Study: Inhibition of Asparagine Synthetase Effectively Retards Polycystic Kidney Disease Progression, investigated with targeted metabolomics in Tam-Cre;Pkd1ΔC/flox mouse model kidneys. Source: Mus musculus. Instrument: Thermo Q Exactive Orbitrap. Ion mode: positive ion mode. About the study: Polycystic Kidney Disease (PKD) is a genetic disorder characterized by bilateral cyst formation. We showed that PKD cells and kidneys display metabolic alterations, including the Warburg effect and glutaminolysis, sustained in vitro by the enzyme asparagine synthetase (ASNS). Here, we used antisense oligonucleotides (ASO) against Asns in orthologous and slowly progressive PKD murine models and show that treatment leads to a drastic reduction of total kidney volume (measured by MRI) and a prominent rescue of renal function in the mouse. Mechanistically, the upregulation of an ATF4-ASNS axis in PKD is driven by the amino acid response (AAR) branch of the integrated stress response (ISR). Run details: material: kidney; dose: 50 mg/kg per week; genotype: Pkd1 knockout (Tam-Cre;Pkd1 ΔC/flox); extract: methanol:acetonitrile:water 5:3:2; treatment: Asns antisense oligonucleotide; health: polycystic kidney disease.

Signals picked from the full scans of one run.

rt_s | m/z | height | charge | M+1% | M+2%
168 | 376.342 | 1.2e5 | - | - | -
168 | 350.326 | 1.2e6 | 1 | 20 | -
168 | 355.282 | 1.1e6 | 1 | 21 | -
168 | 151.096 | 2.1e5 | - | - | -
168 | 333.300 | 2.5e5 | 1 | 21 | -
168 | 400.378 | 1.7e5 | 1 | 35 | -
168 | 311.256 | 9.4e4 | - | - | -
168 | 71.060 | 9.1e4 | - | - | -
168 | 68.049 | 8.5e4 | - | - | -
168 | 723.541 | 8.8e4 | - | - | -
169 | 371.101 | 1.3e5 | - | - | -
170 | 554.176 | 3.3e5 | 1 | 48 | 32
170 | 559.131 | 1.1e5 | 1 | 39 | -
170 | 450.379 | 3.8e5 | 1 | 26 | -
171 | 140.082 | 1.4e6 | - | - | -
171 | 98.071 | 3.1e5 | - | - | -
171 | 96.056 | 1.7e5 | - | - | -
171 | 107.061 | 1.7e5 | - | - | -
171 | 121.064 | 1.3e5 | - | - | -
171 | 117.066 | 1.2e5 | - | - | -
171 | 123.079 | 8.4e5 | - | - | -
171 | 96.068 | 3.1e5 | - | - | -
171 | 100.063 | 2.9e5 | - | - | -
172 | 286.229 | 8.8e4 | - | - | -
172 | 269.226 | 7.0e4 | - | - | -
173 | 87.092 | 1.5e6 | 1 | 4 | -
173 | 110.071 | 1.3e6 | - | - | -
173 | 128.118 | 1.1e6 | - | - | -
173 | 126.103 | 9.4e5 | - | - | -
173 | 151.098 | 3.5e5 | - | - | -
173 | 110.522 | 2.0e5 | - | - | -
173 | 111.522 | 7.3e4 | - | - | -
173 | 163.098 | 8.7e5 | - | - | -
173 | 113.107 | 2.8e5 | - | - | -
173 | 140.118 | 1.8e5 | - | - | -
173 | 114.103 | 1.3e5 | - | - | -
173 | 530.324 | 9.6e4 | 1 | 38 | -
173 | 774.544 | 3.7e5 | 1 | 53 | -
173 | 764.559 | 2.9e5 | - | - | -
173 | 702.563 | 2.6e5 | - | - | -
173 | 830.567 | 1.6e5 | - | - | -
173 | 739.511 | 1.1e5 | - | - | -
175 | 768.554 | 1.3e6 | - | - | -
175 | 701.559 | 6.2e5 | - | - | -
175 | 738.507 | 2.1e5 | - | - | -
175 | 770.561 | 1.5e5 | 1 | 20 | -
175 | 765.562 | 1.4e5 | - | - | -
175 | 628.500 | 1.3e5 | 1 | 53 | -
175 | 791.577 | 1.4e5 | - | - | -
175 | 117.066 | 9.0e4 | - | - | -
175 | 589.429 | 7.0e4 | - | - | -
175 | 87.092 | 1.4e6 | - | - | -
175 | 110.071 | 1.1e6 | - | - | -
175 | 128.118 | 1.1e6 | - | - | -
175 | 99.092 | 3.5e5 | - | - | -
175 | 131.082 | 2.5e5 | - | - | -
175 | 70.065 | 2.5e5 | - | - | -
175 | 125.107 | 1.6e5 | - | - | -
175 | 142.098 | 1.3e5 | - | - | -
176 | 584.473 | 2.6e5 | 1 | 29 | -
176 | 540.447 | 5.0e5 | 1 | 33 | -
176 | 256.264 | 2.0e5 | 1 | 15 | -
176 | 545.402 | 1.2e5 | - | - | -
176 | 148.087 | 1.5e5 | - | - | -
177 | 496.421 | 1.0e6 | 1 | 30 | 4
177 | 501.376 | 3.5e5 | 1 | 29 | -
177 | 716.552 | 8.0e4 | - | - | -
178 | 452.395 | 1.1e6 | 1 | 25 | 4
178 | 163.098 | 7.6e5 | - | - | -
178 | 457.350 | 7.4e5 | 1 | 26 | 4
178 | 282.279 | 1.9e5 | - | - | -
178 | 413.324 | 6.6e5 | 1 | 24 | -
178 | 100.063 | 2.3e5 | - | - | -
178 | 672.526 | 1.2e5 | 1 | 44 | -
178 | 436.400 | 8.8e4 | - | - | -
178 | 408.368 | 1.1e6 | 1 | 22 | -
179 | 391.342 | 2.2e5 | 1 | 22 | -
179 | 364.342 | 5.6e5 | 1 | 20 | -
179 | 369.297 | 4.8e5 | 1 | 20 | -
179 | 628.500 | 1.5e5 | 1 | 39 | -
179 | 347.316 | 9.9e4 | - | - | -
179 | 392.373 | 8.6e4 | - | - | -
180 | 330.246 | 4.8e5 | 1 | 16 | -
180 | 584.473 | 2.2e5 | - | - | -
180 | 114.074 | 2.6e5 | - | - | -
180 | 108.068 | 1.7e5 | - | - | -
181 | 411.740 | 7.0e4 | - | - | -
181 | 540.447 | 3.6e5 | 1 | 33 | -
181 | 151.098 | 2.2e5 | - | - | -
181 | 545.403 | 9.0e4 | - | - | -
181 | 104.107 | 7.6e4 | - | - | -
182 | 98.512 | 7.9e5 | - | - | -
182 | 111.020 | 6.5e5 | - | - | -
182 | 791.540 | 1.1e5 | - | - | -
182 | 817.560 | 9.2e4 | 2 | 83 | -
182 | 769.558 | 6.1e5 | - | - | -
182 | 496.421 | 3.7e5 | 1 | 30 | -
182 | 501.376 | 1.5e5 | - | - | -
182 | 628.754 | 8.8e4 | - | - | -
182 | 627.102 | 8.6e4 | 3 | 94 | -
182 | 312.362 | 7.0e4 | - | - | -
183 | 612.427 | 8.9e4 | 3 | 103 | -
183 | 226.180 | 9.9e4 | - | - | -
183 | 597.751 | 7.7e4 | 3 | 127 | -
183 | 456.405 | 1.7e5 | - | - | -
183 | 356.262 | 1.4e5 | - | - | -
184 | 110.522 | 1.3e5 | - | - | -
184 | 583.076 | 1.2e5 | 3 | 61 | -
185 | 110.071 | 1.1e6 | - | - | -
185 | 100.063 | 2.9e5 | - | - | -
185 | 369.297 | 2.7e5 | - | - | -
185 | 100.040 | 1.8e5 | - | - | -
185 | 140.082 | 1.3e6 | - | - | -
185 | 101.035 | 6.0e5 | - | - | -
185 | 160.074 | 1.6e5 | - | - | -
185 | 568.400 | 8.7e4 | 3 | 84 | -
185 | 96.068 | 3.1e5 | - | - | -
185 | 138.066 | 1.4e5 | - | - | -
185 | 121.064 | 1.2e5 | - | - | -
185 | 347.316 | 1.1e5 | 1 | 32 | -
186 | 110.020 | 1.6e6 | - | - | -
186 | 124.087 | 6.4e5 | - | - | -
186 | 814.573 | 3.3e5 | 1 | 51 | -
186 | 790.574 | 2.8e5 | - | - | -
186 | 555.377 | 8.2e4 | - | - | -
186 | 830.558 | 2.5e5 | - | - | -
186 | 854.568 | 1.1e5 | 1 | 62 | -
186 | 812.558 | 9.4e4 | 1 | 48 | -
186 | 92.062 | 9.2e4 | - | - | -
186 | 553.725 | 8.9e4 | 3 | 122 | -
186 | 606.423 | 7.9e4 | 3 | 73 | -
186 | 856.586 | 8.3e4 | 1 | 46 | -
186 | 593.399 | 8.0e4 | - | - | -
186 | 228.196 | 1.2e5 | - | - | -
186 | 429.373 | 8.9e4 | - | - | -
186 | 591.747 | 8.1e4 | 3 | 74 | -
186 | 226.180 | 7.0e4 | - | - | -
187 | 152.082 | 1.1e5 | - | - | -
187 | 539.050 | 9.7e4 | 3 | 97 | -
187 | 161.082 | 3.2e5 | - | - | -
187 | 175.098 | 1.9e5 | - | - | -
187 | 200.093 | 1.1e5 | - | - | -
187 | 526.026 | 7.5e4 | 3 | 70 | -
187 | 777.544 | 9.6e4 | 2 | 69 | -
187 | 524.374 | 9.2e4 | 3 | 72 | -
187 | 577.072 | 8.6e4 | 3 | 139 | -
188 | 564.049 | 7.7e4 | - | - | -
188 | 755.531 | 1.6e5 | 2 | 65 | -
188 | 97.076 | 8.9e5 | 1 | 6 | -
188 | 522.437 | 2.1e5 | 1 | 29 | -
188 | 562.397 | 7.6e4 | 3 | 125 | -
188 | 112.087 | 5.1e5 | - | - | -
188 | 72.044 | 1.1e5 | - | - | -
189 | 110.020 | 1.5e6 | - | - | -
189 | 549.373 | 9.0e4 | 3 | 107 | -
189 | 547.722 | 7.6e4 | 3 | 93 | -
189 | 122.071 | 5.5e5 | - | - | -
189 | 148.087 | 1.4e5 | - | - | -
189 | 733.518 | 1.3e5 | 2 | 76 | -
189 | 115.087 | 1.0e5 | - | - | -
189 | 162.090 | 8.9e4 | - | - | -
189 | 110.071 | 1.2e6 | - | - | -
189 | 128.118 | 1.0e6 | - | - | -
190 | 735.996 | 7.6e4 | 2 | 82 | -
190 | 711.505 | 1.7e5 | 2 | 55 | -
190 | 713.983 | 7.1e4 | 2 | 99 | -
191 | 689.492 | 1.1e5 | 2 | 110 | -
191 | 769.041 | 7.4e4 | - | - | -
191 | 471.366 | 7.3e4 | - | - | -
191 | 691.970 | 8.1e4 | 2 | 59 | -
191 | 746.527 | 1.0e5 | 2 | 98 | -
192 | 667.479 | 1.7e5 | 2 | 68 | -
193 | 645.466 | 1.4e5 | 2 | 72 | -
194 | 110.522 | 1.0e5 | - | - | -
194 | 702.500 | 9.8e4 | 2 | 103 | -
194 | 611.185 | 2.7e5 | - | - | -
194 | 623.453 | 1.4e5 | 2 | 55 | -
195 | 123.079 | 9.4e5 | - | - | -
195 | 129.066 | 2.7e5 | - | - | -
195 | 135.079 | 1.4e5 | - | - | -
195 | 601.440 | 1.4e5 | 2 | 67 | -
195 | 110.020 | 1.2e6 | - | - | -
195 | 74.096 | 6.3e5 | - | - | -
195 | 628.195 | 2.1e5 | 1 | 59 | 35
195 | 110.522 | 1.1e5 | - | - | -
195 | 633.150 | 7.1e4 | 1 | 33 | -
196 | 170.092 | 1.1e5 | - | - | -
196 | 110.071 | 1.3e6 | - | - | -
196 | 95.061 | 5.4e5 | - | - | -
196 | 112.087 | 5.3e5 | - | - | -
196 | 131.082 | 3.1e5 | - | - | -
196 | 108.068 | 1.6e5 | - | - | -
196 | 579.426 | 1.4e5 | 2 | 80 | -
196 | 142.098 | 1.3e5 | - | - | -
196 | 658.474 | 1.1e5 | 2 | 58 | -
196 | 128.082 | 7.7e4 | - | - | -
196 | 612.181 | 2.0e5 | - | - | -
196 | 510.436 | 7.9e4 | - | - | -
197 | 110.522 | 1.1e5 | - | - | -
197 | 636.461 | 7.3e4 | - | - | -
197 | 559.891 | 7.2e4 | 2 | 60 | -
198 | 344.262 | 3.6e5 | 1 | 17 | -
198 | 557.413 | 1.7e5 | 2 | 53 | -
198 | 610.184 | 5.8e5 | - | - | -
198 | 405.357 | 7.3e4 | - | - | -
199 | 427.339 | 2.0e5 | - | - | -
199 | 422.384 | 1.6e5 | 1 | 32 | -
199 | 613.181 | 9.0e4 | - | - | -
199 | 537.878 | 7.7e4 | 2 | 54 | -
199 | 535.400 | 1.1e5 | 1 | 27 | -
199 | 513.387 | 1.0e5 | 2 | 62 | -
200 | 515.865 | 7.1e4 | 2 | 61 | -
200 | 111.092 | 6.3e5 | - | - | -
200 | 110.522 | 9.0e4 | - | - | -
201 | 123.079 | 7.7e5 | - | - | -
201 | 491.374 | 8.2e4 | 2 | 60 | -
201 | 128.118 | 1.0e6 | - | - | -
201 | 97.076 | 9.1e5 | - | - | -
201 | 112.087 | 4.7e5 | - | - | -
202 | 179.093 | 5.5e5 | - | - | -
202 | 167.093 | 2.5e5 | - | - | -
202 | 174.090 | 1.2e5 | - | - | -
202 | 162.090 | 7.4e4 | - | - | -
202 | 123.079 | 7.7e5 | - | - | -
202 | 82.053 | 1.6e5 | - | - | -
202 | 175.098 | 1.4e5 | - | - | -
202 | 110.522 | 8.6e4 | - | - | -
202 | 104.107 | 9.7e4 | - | - | -
203 | 144.982 | 7.1e5 | - | - | -
203 | 110.020 | 1.1e6 | - | - | -
204 | 87.092 | 1.5e6 | - | - | -
204 | 128.118 | 1.0e6 | - | - | -
204 | 111.092 | 7.4e5 | - | - | -
204 | 112.087 | 5.2e5 | - | - | -
204 | 70.065 | 4.0e5 | - | - | -
204 | 125.107 | 1.9e5 | - | - | -
204 | 142.134 | 7.8e4 | - | - | -
205 | 165.077 | 9.6e4 | - | - | -
205 | 188.093 | 8.7e4 | - | - | -
205 | 123.079 | 1.2e6 | 1 | 7 | -
205 | 111.092 | 6.0e5 | - | - | -
205 | 136.087 | 3.3e5 | - | - | -
205 | 96.068 | 3.3e5 | - | - | -
205 | 121.064 | 1.7e5 | - | - | -
205 | 557.095 | 9.1e4 | 1 | 44 | -
205 | 110.522 | 9.4e4 | - | - | -
205 | 784.584 | 7.4e4 | - | - | -
205 | 126.103 | 8.6e5 | - | - | -
206 | 110.020 | 1.1e6 | - | - | -
206 | 454.293 | 1.1e5 | - | - | -
206 | 541.121 | 1.4e5 | - | - | -
206 | 519.139 | 9.4e4 | 1 | 42 | 37
206 | 140.118 | 1.8e5 | - | - | -
206 | 152.118 | 1.7e5 | - | - | -
207 | 202.078 | 8.4e5 | - | - | -
207 | 540.159 | 8.0e4 | 1 | 36 | -
207 | 128.118 | 1.1e6 | - | - | -
208 | 284.295 | 7.0e4 | - | - | -
208 | 101.108 | 1.7e5 | - | - | -
208 | 175.098 | 1.1e5 | - | - | -
209 | 140.082 | 1.4e6 | - | - | -
209 | 110.071 | 1.1e6 | - | - | -
209 | 98.071 | 3.9e5 | - | - | -
209 | 202.109 | 2.4e5 | 1 | 13 | -
209 | 108.068 | 2.0e5 | - | - | -
209 | 82.053 | 2.0e5 | - | - | -
209 | 121.064 | 1.5e5 | - | - | -
209 | 680.480 | 2.3e5 | - | - | -
209 | 310.310 | 1.3e5 | 1 | 25 | -
210 | 140.082 | 1.2e6 | - | - | -
210 | 125.071 | 2.3e5 | - | - | -
210 | 79.029 | 1.2e5 | - | - | -
210 | 170.092 | 8.6e4 | - | - | -
210 | 706.496 | 1.4e5 | 1 | 54 | -
210 | 664.457 | 9.7e4 | 1 | 32 | -
210 | 709.515 | 7.2e4 | 1 | 26 | -
210 | 87.092 | 1.3e6 | - | - | -
210 | 681.484 | 1.1e5 | - | - | -
210 | 119.082 | 7.4e4 | - | - | -
211 | 97.076 | 1.1e6 | - | - | -
211 | 178.109 | 1.5e5 | - | - | -
211 | 175.098 | 1.3e5 | - | - | -
211 | 110.071 | 9.4e5 | - | - | -
211 | 663.454 | 1.7e5 | - | - | -
211 | 708.512 | 1.3e5 | - | - | -
211 | 108.056 | 8.5e4 | - | - | -
211 | 144.982 | 5.5e5 | - | - | -
211 | 110.522 | 8.1e4 | - | - | -
212 | 111.020 | 4.5e5 | - | - | -
212 | 441.355 | 7.2e4 | - | - | -
212 | 110.020 | 1.2e6 | - | - | -
212 | 685.436 | 3.9e5 | 1 | 41 | -
212 | 430.381 | 1.0e5 | - | - | -
212 | 594.494 | 9.4e4 | 1 | 40 | -
213 | 179.093 | 4.2e5 | - | - | -
213 | 100.063 | 2.7e5 | - | - | -
213 | 135.079 | 1.8e5 | - | - | -
213 | 138.066 | 1.7e5 | - | - | -
213 | 120.056 | 1.6e5 | - | - | -
213 | 480.426 | 8.4e4 | - | - | -
213 | 177.077 | 7.3e4 | - | - | -
213 | 147.067 | 7.2e4 | - | - | -
213 | 485.381 | 9.8e4 | 1 | 38 | -
213 | 110.522 | 8.3e4 | - | - | -
214 | 123.079 | 1.3e6 | - | - | -
214 | 163.098 | 1.2e6 | - | - | -
214 | 126.103 | 1.0e6 | - | - | -
214 | 153.113 | 7.0e5 | - | - | -
214 | 151.098 | 3.9e5 | - | - | -
214 | 96.068 | 3.9e5 | - | - | -
214 | 148.087 | 1.9e5 | - | - | -
214 | 175.098 | 1.7e5 | - | - | -
214 | 189.113 | 9.3e4 | - | - | -
214 | 208.156 | 9.2e4 | - | - | -
214 | 178.134 | 8.1e4 | - | - | -
214 | 193.145 | 7.3e4 | - | - | -
215 | 89.619 | 1.7e5 | - | - | -
215 | 776.232 | 1.0e5 | 1 | 57 | 48
215 | 784.581 | 6.9e4 | - | - | -
215 | 111.020 | 4.5e5 | - | - | -
216 | 123.079 | 1.0e6 | - | - | -
216 | 107.061 | 2.9e5 | - | - | -
217 | 138.103 | 3.3e5 | - | - | -
217 | 194.140 | 1.8e5 | - | - | -
217 | 179.129 | 1.6e5 | - | - | -
217 | 190.109 | 1.5e5 | - | - | -
217 | 150.103 | 1.5e5 | - | - | -
217 | 175.098 | 1.4e5 | - | - | -
217 | 137.082 | 1.3e5 | - | - | -
217 | 142.134 | 8.9e4 | - | - | -
217 | 139.098 | 8.9e4 | - | - | -
218 | 112.087 | 7.1e5 | - | - | -
218 | 122.071 | 6.5e5 | - | - | -
218 | 151.098 | 4.1e5 | 1 | 9 | -
218 | 136.087 | 3.5e5 | - | - | -
218 | 167.129 | 3.2e5 | 1 | 8 | -
218 | 109.076 | 1.9e5 | - | - | -
218 | 127.087 | 1.2e5 | - | - | -
218 | 154.134 | 1.2e5 | - | - | -
218 | 181.145 | 1.1e5 | - | - | -
218 | 84.056 | 9.5e4 | - | - | -
218 | 110.522 | 9.5e4 | - | - | -
218 | 204.124 | 9.2e4 | - | - | -
218 | 196.156 | 8.3e4 | - | - | -
218 | 86.097 | 8.1e4 | - | - | -
218 | 181.108 | 7.1e4 | - | - | -
218 | 110.071 | 1.3e6 | - | - | -
218 | 128.118 | 1.1e6 | - | - | -
218 | 101.071 | 8.3e5 | - | - | -
218 | 95.061 | 7.1e5 | - | - | -
218 | 114.074 | 3.1e5 | - | - | -
218 | 96.056 | 2.6e5 | - | - | -
218 | 100.040 | 2.4e5 | - | - | -
218 | 192.124 | 1.8e5 | - | - | -
218 | 180.124 | 1.2e5 | - | - | -
218 | 68.049 | 9.2e4 | - | - | -
218 | 84.045 | 9.1e4 | - | - | -
218 | 98.080 | 7.9e4 | - | - | -
218 | 127.106 | 7.6e4 | - | - | -
219 | 128.118 | 1.1e6 | - | - | -
219 | 126.103 | 9.7e5 | - | - | -
219 | 149.082 | 3.9e5 | - | - | -
219 | 358.277 | 1.4e5 | 1 | 28 | -
219 | 139.123 | 7.9e4 | - | - | -
219 | 838.573 | 7.3e4 | 1 | 47 | -
219 | 812.558 | 7.4e4 | 1 | 49 | -
220 | 126.103 | 7.4e5 | - | - | -
220 | 175.098 | 1.3e5 | - | - | -
221 | 87.092 | 1.4e6 | - | - | -
221 | 111.092 | 8.5e5 | - | - | -
221 | 155.129 | 3.0e5 | - | - | -
221 | 140.118 | 1.9e5 | - | - | -
221 | 72.081 | 1.8e5 | - | - | -
221 | 114.103 | 1.4e5 | - | - | -
221 | 72.044 | 1.3e5 | - | - | -
221 | 123.055 | 7.7e4 | - | - | -
222 | 110.522 | 8.9e4 | - | - | -
222 | 154.097 | 1.0e5 | - | - | -
222 | 166.134 | 8.2e4 | - | - | -
223 | 123.079 | 1.3e6 | - | - | -
223 | 110.071 | 1.2e6 | - | - | -
223 | 179.093 | 5.3e5 | - | - | -
223 | 96.068 | 3.8e5 | - | - | -
223 | 161.082 | 3.3e5 | 1 | 9 | -
223 | 166.097 | 3.1e5 | 1 | 10 | -
223 | 202.109 | 2.7e5 | - | - | -
223 | 176.106 | 2.6e5 | - | - | -
223 | 100.063 | 2.1e5 | - | - | -
223 | 82.053 | 2.1e5 | - | - | -
223 | 108.068 | 1.9e5 | - | - | -
223 | 135.079 | 1.8e5 | - | - | -
223 | 160.074 | 1.6e5 | - | - | -
223 | 175.098 | 1.5e5 | - | - | -
223 | 149.095 | 1.1e5 | - | - | -
223 | 164.101 | 9.8e4 | - | - | -
223 | 162.090 | 9.7e4 | - | - | -
223 | 176.093 | 9.0e4 | - | - | -
223 | 97.076 | 9.5e5 | - | - | -
223 | 134.071 | 1.0e5 | - | - | -
223 | 149.023 | 7.9e4 | - | - | -
